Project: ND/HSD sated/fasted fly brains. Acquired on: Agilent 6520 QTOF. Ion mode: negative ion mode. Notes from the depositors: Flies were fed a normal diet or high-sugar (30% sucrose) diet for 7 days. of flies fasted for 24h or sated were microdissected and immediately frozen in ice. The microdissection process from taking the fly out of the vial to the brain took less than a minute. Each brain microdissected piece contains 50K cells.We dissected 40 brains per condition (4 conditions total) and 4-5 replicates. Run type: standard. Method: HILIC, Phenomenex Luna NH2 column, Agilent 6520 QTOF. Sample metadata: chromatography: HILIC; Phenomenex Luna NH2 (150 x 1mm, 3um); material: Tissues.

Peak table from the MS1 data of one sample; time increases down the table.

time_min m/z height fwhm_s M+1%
22.67 252.923 6.1e2 10 -
22.67 171.141 5.5e2 14 -
22.69 554.819 8.5e2 28 -
22.69 379.908 7.1e2 74 -
22.69 759.767 5.9e2 44 -
22.69 345.001 5.2e2 16 -
22.70 596.804 1.0e3 25 -
22.70 373.862 5.2e2 20 -
22.70 175.955 5.1e2 12 -
22.72 416.872 1.2e3 24 -
22.72 637.785 7.1e2 34 -
22.74 176.046 8.4e2 27 -
22.74 255.234 8.0e2 7 -
22.74 537.805 7.6e2 24 -
22.74 742.758 6.7e2 32 -
22.75 659.949 5.8e2 10 -
22.75 408.015 5.4e2 9 -
22.75 683.791 5.3e2 12 -
22.77 260.918 1.3e3 37 -
22.77 657.792 1.3e3 44 -
22.77 353.858 1.3e3 22 -
22.77 478.843 7.3e2 10 -
22.77 143.105 6.4e2 12 -
22.77 275.014 6.2e2 34 -
22.77 283.263 5.7e2 34 -
22.79 520.845 1.1e3 37 -
22.79 346.056 8.0e2 12 -
22.79 838.745 6.3e2 49 -
22.79 253.022 6.3e2 10 -
22.79 435.083 6.0e2 21 -
22.80 94.981 8.8e2 18 -
22.80 322.933 6.2e2 8 -
22.80 485.974 6.1e2 13 -
22.80 295.888 5.6e2 32 -
22.82 208.069 7.0e2 44 -
22.82 525.981 6.5e2 5 -
22.82 332.895 5.5e2 12 -
22.82 690.756 5.3e2 12 60
22.84 330.905 8.6e2 7 -
22.84 491.801 5.6e2 17 -
